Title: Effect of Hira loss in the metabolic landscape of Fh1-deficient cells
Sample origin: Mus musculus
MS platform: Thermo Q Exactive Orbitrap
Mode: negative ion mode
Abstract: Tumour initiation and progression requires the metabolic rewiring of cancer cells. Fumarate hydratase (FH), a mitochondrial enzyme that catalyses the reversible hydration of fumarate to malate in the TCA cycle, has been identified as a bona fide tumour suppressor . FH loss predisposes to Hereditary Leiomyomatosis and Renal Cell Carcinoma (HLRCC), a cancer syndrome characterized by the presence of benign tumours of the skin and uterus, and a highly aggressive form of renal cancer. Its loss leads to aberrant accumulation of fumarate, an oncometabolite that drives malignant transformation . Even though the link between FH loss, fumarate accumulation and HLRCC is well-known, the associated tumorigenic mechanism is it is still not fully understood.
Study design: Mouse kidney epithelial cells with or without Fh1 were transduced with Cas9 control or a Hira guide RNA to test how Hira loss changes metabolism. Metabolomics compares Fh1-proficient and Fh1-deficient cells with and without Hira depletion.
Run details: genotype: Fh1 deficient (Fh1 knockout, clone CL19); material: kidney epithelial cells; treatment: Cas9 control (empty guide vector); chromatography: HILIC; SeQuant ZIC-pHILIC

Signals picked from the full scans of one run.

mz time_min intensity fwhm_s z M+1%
378.866 16.94 3.3e5 5 - -
397.865 16.94 3.1e5 7 - -
564.798 16.94 2.3e5 7 - -
134.973 16.94 2.0e5 20 - -
418.859 16.94 2.0e5 6 - -
465.836 16.94 1.9e5 6 - -
309.894 16.96 9.0e5 8 - -
284.899 16.96 7.9e5 8 - -
750.710 16.96 7.6e5 7 - -
394.861 16.96 7.6e5 9 - -
372.879 16.96 5.6e5 8 - -
272.902 16.96 5.4e5 7 - -
293.899 16.96 4.9e5 8 - -
684.738 16.96 4.2e5 6 - -
302.891 16.96 4.1e5 7 - -
481.831 16.96 3.6e5 5 - -
312.895 16.96 3.4e5 9 - -
326.910 16.96 3.1e5 7 - -
580.773 16.96 2.7e5 6 - -
392.882 16.96 2.5e5 6 - -
646.745 16.96 1.7e5 5 - -
77.721 16.96 1.7e5 7 - -
452.819 16.96 1.6e5 5 - -
497.804 16.96 8.9e4 6 - -
87.719 16.96 7.4e4 6 - -
371.847 16.98 8.2e5 6 - -
391.842 16.98 5.2e5 7 - -
766.684 16.98 4.4e5 6 - -
872.648 16.98 3.8e5 6 - -
266.914 16.98 3.5e5 7 - -
540.780 16.98 2.9e5 6 - -
456.861 16.98 2.2e5 8 - -
700.712 16.98 2.1e5 7 - -
180.952 16.98 2.0e5 13 - -
652.733 16.98 1.6e5 5 - -
518.798 16.98 1.5e5 7 - -
328.868 16.98 1.2e5 9 - -
394.840 16.98 1.2e5 5 - -
410.835 17.00 7.2e5 7 - -
594.748 17.00 6.6e5 7 - -
660.720 17.00 6.5e5 6 - -
161.958 17.00 4.8e5 12 - -
206.929 17.00 4.6e5 9 - -
203.930 17.00 4.3e5 10 - -
187.935 17.00 3.5e5 10 - -
166.937 17.00 2.9e5 10 - -
379.835 17.00 2.8e5 5 - -
286.917 17.00 2.6e5 8 - -
782.658 17.00 2.1e5 6 - -
220.945 17.00 2.1e5 9 - -
309.873 17.00 2.0e5 7 - -
638.737 17.00 1.9e5 5 - -
654.711 17.00 1.8e5 6 - -
253.907 17.00 1.7e5 10 - -
596.746 17.00 1.7e5 5 - -
262.917 17.00 1.3e5 8 - -
662.718 17.00 1.2e5 6 - -
136.962 17.00 1.2e5 26 - -
616.755 17.00 1.1e5 5 - -
532.774 17.02 7.3e5 8 - -
570.730 17.02 5.1e5 8 - -
344.863 17.02 5.0e5 8 - -
285.876 17.02 4.1e5 8 - -
325.868 17.02 3.5e5 8 - -
163.937 17.02 3.4e5 9 - -
202.941 17.02 3.1e5 12 - -
610.722 17.02 2.9e5 7 - -
676.694 17.02 2.6e5 6 - -
440.804 17.02 2.6e5 5 - -
556.754 17.02 2.5e5 7 - -
490.781 17.02 2.4e5 7 - -
375.845 17.02 2.2e5 7 - -
288.875 17.02 2.2e5 7 - -
572.727 17.02 1.9e5 6 - -
290.894 17.02 1.7e5 5 - -
798.630 17.02 1.6e5 7 - -
269.881 17.02 1.5e5 8 - -
341.842 17.02 1.4e5 5 - -
300.873 17.02 1.3e5 3 - -
412.833 17.02 1.0e5 5 - -
426.809 17.04 6.0e5 7 - -
404.827 17.04 4.4e5 7 - -
548.748 17.04 4.4e5 7 - -
504.757 17.04 4.3e5 7 - -
388.853 17.04 4.2e5 9 - -
238.898 17.04 3.8e5 10 - -
306.868 17.04 3.2e5 8 - -
240.891 17.04 3.0e5 10 - -
119.002 17.04 3.0e5 12 - -
466.763 17.04 3.0e5 8 - -
174.918 17.04 2.8e5 13 - -
360.798 17.04 2.6e5 7 - -
400.791 17.04 2.5e5 8 - -
564.721 17.04 2.2e5 7 - -
692.667 17.04 1.6e5 6 - -
100.965 17.04 1.4e5 13 - -
407.815 17.04 1.4e5 8 - -
298.862 17.04 1.3e5 10 - -
506.755 17.04 1.2e5 6 - -
626.695 17.04 1.2e5 6 - -
550.746 17.04 1.1e5 5 - -
526.765 17.04 1.1e5 6 - -
232.925 17.04 9.4e4 7 - -
196.901 17.04 9.1e4 5 - -
510.791 17.04 8.2e4 6 - -
358.800 17.06 8.0e5 8 - -
398.793 17.06 7.8e5 7 - -
216.916 17.06 6.4e5 12 - -
97.984 17.06 5.8e5 9 - -
282.888 17.06 4.0e5 8 - -
141.974 17.06 3.6e5 14 - -
442.783 17.06 3.5e5 7 - -
336.818 17.06 3.4e5 8 - -
74.968 17.06 3.3e5 13 - -
322.842 17.06 3.3e5 7 - -
586.703 17.06 2.9e5 6 - -
480.739 17.06 2.6e5 8 - -
420.801 17.06 2.4e5 8 - -
360.837 17.06 2.4e5 8 - -
158.950 17.06 1.7e5 9 - -
196.906 17.06 1.5e5 8 - -
177.932 17.06 1.5e5 9 - -
254.872 17.06 1.4e5 8 - -
222.903 17.06 1.4e5 8 - -
520.731 17.06 1.4e5 6 - -
184.947 17.06 1.4e5 12 - -
488.810 17.06 1.2e5 7 - -
444.781 17.06 1.1e5 5 - -
183.966 17.06 1.1e5 12 - -
134.973 17.06 1.0e5 5 - -
201.946 17.06 9.9e4 12 - -
181.948 17.06 9.3e4 12 - -
285.855 17.06 8.1e4 7 - -
138.936 17.06 7.8e4 8 - -
172.917 17.06 7.5e4 14 - -
504.783 17.06 7.1e4 8 - -
224.884 17.06 6.8e4 7 - -
292.828 17.08 2.8e5 8 - -
156.914 17.08 2.6e5 10 - -
110.025 17.08 1.8e5 13 - -
414.767 17.08 1.5e5 8 - -
301.850 17.08 1.3e5 7 - -
99.009 17.08 1.0e5 11 - -
190.892 17.08 1.0e5 8 - -
338.816 17.08 1.0e5 8 - -
307.167 17.08 9.6e4 11 - -
97.965 17.08 8.4e4 13 - -
98.948 17.08 7.4e4 9 - -
182.911 17.08 7.2e4 5 - -
172.926 17.10 2.6e5 10 - -
256.864 17.10 1.5e5 10 - -
496.713 17.10 7.4e4 5 - -
196.926 17.12 8.4e4 12 - -
296.857 17.12 7.7e4 13 - -
294.826 17.12 7.4e4 7 - -
162.954 17.12 6.6e4 5 - -
134.926 17.14 1.6e5 15 - -
116.929 17.14 1.5e5 10 - -
125.900 17.14 1.1e5 8 - -
222.021 17.14 7.4e4 9 - -
219.185 17.14 7.0e4 28 - -
134.047 17.15 1.1e5 67 - -
266.011 17.15 9.4e4 13 - -
93.019 17.15 6.6e4 48 - -
154.037 17.17 1.6e5 92 - -
101.981 17.19 9.4e4 34 - -
156.943 17.19 7.1e4 192 - -
85.029 17.21 2.8e5 75 - -
78.959 17.23 2.3e5 36 - -
167.852 17.23 1.6e5 93 - -
219.165 17.23 8.4e4 16 - -
235.122 17.23 7.0e4 27 - -
169.850 17.25 1.8e5 163 - -
219.187 17.25 8.8e4 32 - -
338.989 17.25 7.1e4 187 - -
76.970 17.27 3.0e5 23 - -
125.900 17.29 8.3e4 9 - -
416.843 17.31 1.0e5 18 - -
294.904 17.39 1.5e5 30 - -
400.869 17.39 8.6e4 24 - -
334.897 17.41 1.2e5 26 - -
76.970 17.43 2.8e5 31 - -
129.033 17.45 1.5e5 44 - -
219.165 17.45 8.2e4 4 - -
125.900 17.45 8.2e4 8 - -
118.051 17.47 2.8e5 28 - -
129.092 17.49 8.8e5 89 - -
266.741 17.49 9.5e4 115 - -
268.740 17.49 8.6e4 92 - -
264.909 17.51 1.1e5 34 - -
181.072 17.51 9.8e4 99 - -
219.165 17.51 8.2e4 12 - -
370.873 17.51 6.8e4 30 - -
146.966 17.53 3.5e5 53 - -
96.977 17.53 1.9e5 294 - -
80.917 17.57 2.5e5 24 - -
80.965 17.65 2.4e5 64 - -
272.884 17.67 8.3e4 87 - -
94.993 17.71 5.3e5 41 - -
80.917 17.71 3.0e5 63 - -
